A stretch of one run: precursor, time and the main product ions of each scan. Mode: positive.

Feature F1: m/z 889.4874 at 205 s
mz: [217.1167,229.1391,235.1286,245.1139,263.1259,286.1644,360.1838,383.2219,384.2252,399.1963,530.2956,627.3503,628.3535,889.4861]
intensity: [98,284,39,100,95,113,81,999,217,57,47,354,139,220]

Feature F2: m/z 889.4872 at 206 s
mz: [217.1169,229.1390,235.1293,245.1133,263.1257,286.1643,360.1841,383.2220,384.2248,399.1964,530.2961,627.3505,628.3538,889.4854]
intensity: [112,323,46,112,115,130,88,999,203,57,50,320,130,208]

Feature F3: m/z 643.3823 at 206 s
mz: [127.0611,155.0593,183.1298,211.1269,217.1166,245.1026,245.1710,263.1259,284.1271,342.2296,343.2326,360.1838,399.1955,643.3814]
intensity: [287,690,999,780,153,209,175,202,243,986,241,213,157,136]

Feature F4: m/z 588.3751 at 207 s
mz: [86.0656,120.0545,183.1297,211.1268,217.1167,231.1544,245.1134,246.1169,324.2177,358.2043,441.3019,443.2978,471.2923,588.3741]
intensity: [221,277,567,611,629,154,999,164,197,487,160,143,195,245]

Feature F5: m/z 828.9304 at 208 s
mz: [226.1027,244.1147,323.1627,341.1731,342.1763,395.2232,406.2035,434.1987,526.2673,531.2543,644.3405,645.3439,673.3394,674.3426]
intensity: [169,262,66,999,194,61,66,193,108,80,107,99,225,99]

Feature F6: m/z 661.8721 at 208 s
mz: [70.0318,229.1387,245.0985,246.1017,263.1248,298.1649,342.1726,360.1838,397.2380,455.2604,496.3103,497.3145,583.3227,584.3264]
intensity: [74,62,999,125,67,101,77,106,163,95,160,49,192,75]

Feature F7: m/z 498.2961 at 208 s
mz: [70.0318,86.0650,116.0441,120.0550,171.1289,195.0944,199.1257,217.1171,226.1023,227.0864,245.1138,342.1728,427.2652,455.2626]
intensity: [300,257,999,681,979,234,912,341,301,429,413,891,346,569]

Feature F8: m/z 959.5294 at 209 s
mz: [142.0993,229.1393,286.1644,305.1754,333.1714,383.2219,384.2249,399.1968,430.2283,577.3017,578.3046,627.3503,628.3534,959.5296]
intensity: [190,247,85,149,335,999,202,91,102,235,98,516,200,181]

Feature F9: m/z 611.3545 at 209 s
mz: [70.0317,86.0654,183.1292,197.1098,211.1272,229.1386,231.1539,245.0986,263.1259,296.1847,391.2149,439.7422,583.3231,608.3405]
intensity: [191,193,171,230,151,303,173,999,149,214,177,158,222,236]

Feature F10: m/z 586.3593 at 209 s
mz: [70.0319,86.0656,183.1297,184.1336,211.1271,212.1299,217.1167,255.0989,263.1257,264.1290,306.2066,324.2184,376.2161,586.3594]
intensity: [123,68,345,54,508,73,34,36,999,187,35,102,53,111]

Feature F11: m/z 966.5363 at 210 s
mz: [263.1260,360.1838,361.1870,362.1889,381.2065,409.2027,410.2055,459.2560,480.2788,508.2742,509.2778,607.3446,608.3482]
intensity: [114,999,224,30,40,125,25,37,41,201,56,99,34]

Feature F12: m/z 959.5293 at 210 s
mz: [142.0988,229.1387,263.1255,305.1762,333.1709,360.1839,383.2218,384.2253,409.2028,508.2740,548.2703,577.3010,627.3523,959.5289]
intensity: [162,201,210,101,251,999,708,144,226,225,118,182,342,165]

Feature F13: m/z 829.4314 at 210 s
mz: [226.1025,229.1386,244.1145,263.1255,323.1603,341.1732,342.1754,360.1835,434.1988,526.2675,644.3429,645.3456,673.3392,674.3434]
intensity: [152,83,323,100,76,999,179,153,208,101,92,84,220,96]

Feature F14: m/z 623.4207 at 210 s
mz: [126.0293,156.1162,157.1196,183.1297,229.1391,230.1418,253.1766,281.1738,394.2633,395.2668,439.2868,477.9861,540.0042,558.0147]
intensity: [116,999,90,84,815,92,137,374,382,91,84,134,394,119]

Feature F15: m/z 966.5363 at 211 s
mz: [263.1260,360.1840,361.1872,362.1898,381.2068,409.2030,410.2057,459.2561,480.2787,508.2745,509.2777,607.3450,608.3487]
intensity: [121,999,215,29,43,139,30,35,48,207,56,89,32]

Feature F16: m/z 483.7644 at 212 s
mz: [70.0317,140.0462,169.1131,197.1102,263.1254,264.1287,296.1860,310.1285,360.1837,361.1876,381.2061,393.2435,395.2586,409.2029]
intensity: [268,163,580,484,999,171,606,225,761,177,236,161,566,328]

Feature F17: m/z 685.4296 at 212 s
mz: [86.0654,183.1299,185.1456,211.1272,213.1428,217.1169,231.1546,245.1140,324.2188,342.1724,441.3020,455.2604,510.8003,685.4293]
intensity: [263,813,392,999,189,288,577,481,379,215,556,204,247,275]

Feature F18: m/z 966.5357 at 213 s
mz: [169.1128,263.1259,360.1838,361.1868,362.1896,381.2074,409.2025,410.2053,459.2556,480.2781,508.2738,509.2769,607.3444,608.3475]
intensity: [24,135,999,218,30,47,158,30,34,48,204,61,86,28]

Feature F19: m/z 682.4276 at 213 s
mz: [86.0658,183.1299,185.1456,211.1270,213.1429,229.1393,231.1548,324.2181,441.3028,510.8008,511.3016,567.3442,567.8456,623.8864]
intensity: [498,590,931,679,553,404,999,361,660,906,599,563,388,319]

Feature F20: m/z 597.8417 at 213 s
mz: [120.0546,142.0989,199.0895,227.0866,229.1023,241.1763,245.1072,247.1086,342.1725,344.1728,455.2610,473.2758,583.3232,584.3254]
intensity: [199,555,358,635,217,225,247,234,640,999,574,268,833,366]

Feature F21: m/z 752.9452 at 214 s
mz: [183.1295,195.0943,197.1103,211.1277,263.1256,264.1287,308.1855,360.1836,361.1870,362.1890,429.2663,459.2555,638.3513,751.4371]
intensity: [23,26,24,33,286,52,21,999,223,36,22,30,41,51]

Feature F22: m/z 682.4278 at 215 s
mz: [86.0659,183.1300,185.1459,211.1272,213.1435,229.1388,230.0978,231.1544,245.1134,324.2182,441.3017,510.8011,511.3028,567.8448]
intensity: [264,256,235,339,159,183,999,399,144,169,275,209,183,140]

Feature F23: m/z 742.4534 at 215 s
mz: [142.0993,169.1127,183.1300,189.0689,211.1267,229.1388,245.1139,269.1729,376.2156,441.3029,473.2722,474.2751,739.3728,742.4539]
intensity: [134,63,97,97,105,88,83,67,164,96,999,239,78,65]

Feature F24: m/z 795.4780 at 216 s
mz: [86.0655,183.1298,199.0896,211.1270,231.1549,280.1533,326.1615,393.2432,439.2502,441.3024,680.3943,680.8967,736.9370,795.4773]
intensity: [219,237,186,326,543,317,283,258,229,409,241,195,182,999]

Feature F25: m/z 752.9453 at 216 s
mz: [195.0943,197.1095,211.1272,263.1257,264.1285,360.1837,361.1870,362.1895,459.2560,638.3509,751.4384]
intensity: [20,20,28,288,49,999,232,34,31,38,56]

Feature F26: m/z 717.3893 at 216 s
mz: [169.1125,245.0987,310.1289,342.1718,381.2060,409.2018,410.2056,455.2607,480.2785,508.2748,509.2756,583.3237,584.3253,607.3445]
intensity: [206,999,148,138,237,559,132,169,139,500,145,487,203,157]

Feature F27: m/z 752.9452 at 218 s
mz: [183.1293,195.0944,211.1273,263.1255,264.1292,360.1836,361.1868,362.1892,459.2558,638.3513,751.4373]
intensity: [20,26,28,276,46,999,234,32,31,36,50]

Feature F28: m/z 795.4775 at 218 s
mz: [86.0658,183.1297,209.0751,211.1270,229.1399,231.1544,280.1531,326.1622,360.1837,393.2422,439.2502,441.3024,680.3911,795.4764]
intensity: [509,355,310,587,321,755,498,434,327,395,382,573,366,999]

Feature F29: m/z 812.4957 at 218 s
mz: [183.1295,197.1102,211.1271,225.1075,324.2186,372.1844,373.1868,441.3025,442.3055,469.2413,582.3284,583.3311,695.4143,812.4953]
intensity: [329,501,587,601,321,977,235,909,227,465,747,285,405,999]

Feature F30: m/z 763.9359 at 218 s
mz: [70.0316,183.1300,211.1266,229.1392,244.1144,263.1256,360.1837,361.1870,382.1656,707.3928,707.8934,708.3960,708.8967,763.9351]
intensity: [80,257,227,66,59,300,999,214,80,549,465,236,62,311]

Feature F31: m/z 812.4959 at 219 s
mz: [120.0545,183.1297,197.1102,211.1271,225.1074,231.1552,324.2184,372.1844,441.3026,469.2410,582.3280,583.3311,695.4141,812.4952]
intensity: [260,378,580,634,614,242,332,999,868,498,690,259,346,844]

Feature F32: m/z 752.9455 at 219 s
mz: [70.0317,183.1305,195.0946,197.1112,211.1272,263.1259,264.1295,360.1837,361.1868,362.1892,459.2558,638.3522,751.4359]
intensity: [23,21,24,23,29,294,53,999,229,33,33,33,54]

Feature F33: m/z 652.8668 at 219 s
mz: [116.0439,169.1128,227.0873,310.1290,342.1722,381.2060,409.2023,410.2047,455.2606,480.2773,508.2734,509.2775,583.3230,584.3248]
intensity: [386,493,242,364,397,533,999,247,439,237,807,239,656,260]

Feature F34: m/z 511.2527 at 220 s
mz: [70.0314,86.0658,110.0435,120.0548,130.0395,227.1021,228.1051,229.1383,255.0986,256.1018,267.0742,268.0596,283.0952,335.1405]
intensity: [123,51,46,72,139,999,171,122,823,164,78,107,213,126]

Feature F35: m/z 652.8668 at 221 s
mz: [116.0441,120.0542,169.1126,226.1023,227.0880,244.1140,245.1003,310.1283,342.1736,381.2059,409.2030,455.2615,508.2745,583.3238]
intensity: [511,316,615,321,424,368,465,437,596,605,999,616,824,888]

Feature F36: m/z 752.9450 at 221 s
mz: [70.0313,183.1303,189.0675,211.1271,229.1380,263.1252,264.1293,360.1836,361.1859,362.1884,459.2550,555.2668,638.3500,751.4358]
intensity: [50,48,55,66,57,317,48,999,236,45,41,66,54,77]

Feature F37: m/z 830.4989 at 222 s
mz: [183.1298,189.0683,211.1268,229.1393,231.1547,244.1151,279.1224,341.1718,360.1845,378.1950,396.2059,505.2987,828.5234,830.5003]
intensity: [337,488,606,390,358,331,297,262,390,447,299,496,999,411]

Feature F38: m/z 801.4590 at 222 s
mz: [70.0318,169.1126,183.1298,197.1103,211.1268,338.1260,342.2295,343.2333,409.2021,410.2051,437.1981,438.2018,550.2854,607.3069]
intensity: [149,741,346,165,366,506,741,142,610,124,999,242,327,174]

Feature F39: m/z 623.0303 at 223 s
mz: [289.9311,331.9444,351.9520,393.9637,413.9715,415.9675,455.9835,457.9785,475.9893,477.9859,540.0043,541.0065,558.0148,623.0324]
intensity: [62,111,75,205,135,131,175,56,200,327,915,78,299,999]

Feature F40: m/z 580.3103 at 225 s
mz: [70.0319,86.0655,118.0604,167.0607,169.1126,183.1298,195.0580,197.1099,213.0704,231.1544,241.0668,338.1250,424.2066,500.2836]
intensity: [391,914,335,178,999,179,222,177,271,493,203,239,293,338]

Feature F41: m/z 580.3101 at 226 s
mz: [70.0316,86.0655,118.0590,167.0607,169.1127,195.0579,197.1111,213.0690,231.1548,241.0672,338.1242,424.2064,500.2842,500.9501]
intensity: [374,657,339,255,999,277,202,154,500,206,205,242,312,164]

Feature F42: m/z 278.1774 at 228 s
mz: [91.0242,105.0416,117.0433,155.0632,178.0574,179.0651,191.0665,192.0721,203.0675,204.0750,205.0830,218.0922,233.1167,278.1775]
intensity: [493,569,673,403,294,370,999,242,296,318,564,704,867,430]

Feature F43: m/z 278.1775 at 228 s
mz: [91.0241,105.0419,117.0433,155.0634,178.0577,179.0651,191.0666,192.0722,203.0679,204.0751,205.0833,218.0923,233.1169,278.1779]
intensity: [483,574,670,354,284,357,999,261,298,310,515,692,750,358]

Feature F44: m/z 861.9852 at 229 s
mz: [86.0655,169.1119,229.1390,231.1538,409.2023,437.1985,473.2705,812.4495,858.4281,858.9288,859.4311,859.9306,860.4387,861.9851]
intensity: [26,27,29,33,36,33,36,25,93,116,85,42,29,999]

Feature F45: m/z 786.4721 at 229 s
mz: [86.0657,183.1301,189.0673,211.1271,229.1376,231.1545,280.1531,324.2193,360.1853,393.2423,421.2404,441.3027,478.2622,566.3173]
intensity: [497,776,331,680,299,999,290,327,412,515,416,606,357,409]

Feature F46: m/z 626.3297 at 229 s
mz: [116.0437,183.1299,206.0384,211.1269,229.1393,273.1223,274.1259,301.1183,302.1222,326.1980,398.1764,541.0082,623.0326,624.0336]
intensity: [100,579,147,460,108,999,196,615,130,177,184,99,975,223]

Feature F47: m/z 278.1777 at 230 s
mz: [91.0242,105.0417,117.0432,155.0632,178.0577,179.0652,191.0667,192.0727,203.0672,204.0748,205.0829,218.0925,233.1171,278.1783]
intensity: [512,598,672,394,300,364,999,272,320,332,538,711,709,360]

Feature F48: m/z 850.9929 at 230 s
mz: [86.0657,169.1128,183.1295,211.1269,231.1546,324.2183,338.1265,381.2056,409.2022,437.1981,441.3024,508.2737,550.2863,607.3437]
intensity: [228,613,248,290,685,257,339,206,999,872,549,617,452,265]

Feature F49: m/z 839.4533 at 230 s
mz: [169.1126,227.0868,263.1282,381.2068,409.2027,410.2069,480.2777,489.2342,508.2742,509.2766,583.3235,584.3242,607.3444,608.3475]
intensity: [151,237,146,275,740,189,195,330,999,288,518,160,462,169]

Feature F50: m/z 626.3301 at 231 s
mz: [183.1293,211.1279,229.1391,273.1223,274.1249,301.1178,326.1978,398.1749,540.0010,541.0087,559.0171,622.0302,623.0323,624.0336]
intensity: [143,118,141,244,39,140,49,41,34,104,40,46,999,254]

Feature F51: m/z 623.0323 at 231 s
mz: [229.1391,273.1219,331.9431,351.9516,393.9640,413.9706,415.9658,455.9830,475.9892,477.9862,540.0045,541.0070,558.0144,623.0316]
intensity: [85,78,105,75,200,123,122,175,193,345,857,91,298,999]

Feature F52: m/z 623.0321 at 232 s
mz: [189.0673,229.1395,331.9437,351.9518,393.9637,413.9706,415.9664,455.9834,475.9902,477.9870,540.0041,541.0064,558.0149,623.0318]
intensity: [67,79,114,90,215,145,152,190,215,386,953,103,291,999]

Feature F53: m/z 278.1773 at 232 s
mz: [91.0239,105.0417,117.0435,155.0631,178.0581,179.0651,191.0664,192.0724,204.0756,205.0822,218.0917,233.1166,251.0668,278.1779]
intensity: [435,505,661,378,232,349,999,276,289,525,502,706,266,364]

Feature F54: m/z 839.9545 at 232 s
mz: [169.1140,189.0679,227.0878,229.1373,263.1262,360.1819,409.2013,480.2776,489.2372,508.2733,509.2731,583.3219,584.3105,607.3429]
intensity: [260,515,291,311,336,267,723,281,316,999,265,318,346,413]

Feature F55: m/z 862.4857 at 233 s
mz: [86.0658,189.0688,211.1277,229.1393,244.1165,263.1257,360.1827,583.3274,812.4503,859.4346,859.9354,860.4075,860.4467,862.4866]
intensity: [69,82,63,83,69,81,61,53,52,120,71,51,73,999]

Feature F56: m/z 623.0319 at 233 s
mz: [289.9305,331.9453,351.9515,393.9633,413.9713,415.9662,455.9832,457.9802,475.9893,477.9856,540.0043,541.0057,558.0156,623.0317]
intensity: [67,141,88,241,151,147,214,71,222,408,966,100,331,999]

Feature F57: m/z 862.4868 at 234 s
mz: [70.0322,86.0658,115.0621,129.0774,183.1293,189.0678,212.1285,229.1391,231.1548,244.1125,263.1267,360.1815,437.1968,862.4875]
intensity: [77,66,60,65,80,108,65,139,64,86,135,108,58,999]

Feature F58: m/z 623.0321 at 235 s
mz: [289.9313,331.9449,351.9506,393.9641,413.9708,415.9663,455.9822,457.9791,475.9893,477.9855,540.0038,541.0069,558.0148,623.0317]
intensity: [80,131,88,222,147,146,196,54,221,378,965,101,328,999]

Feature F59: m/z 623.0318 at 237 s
mz: [189.0686,331.9438,351.9522,393.9642,413.9710,415.9662,455.9825,457.9780,475.9897,477.9856,540.0040,541.0060,558.0153,623.0314]
intensity: [72,120,93,234,142,129,231,63,244,350,922,100,314,999]

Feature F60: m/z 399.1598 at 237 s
mz: [167.0383,185.0514,186.0539,195.0376,213.0488,214.0514,248.1035,249.1051,266.1150,267.1182,268.1221,294.1128,325.1286,397.2245]
intensity: [108,244,33,34,180,25,110,32,999,194,32,31,31,28]

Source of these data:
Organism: Staphylococcus sp.
MS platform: impact HD
Sample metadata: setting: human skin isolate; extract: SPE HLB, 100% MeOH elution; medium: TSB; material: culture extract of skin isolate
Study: Human Skin Microbiome Isolates
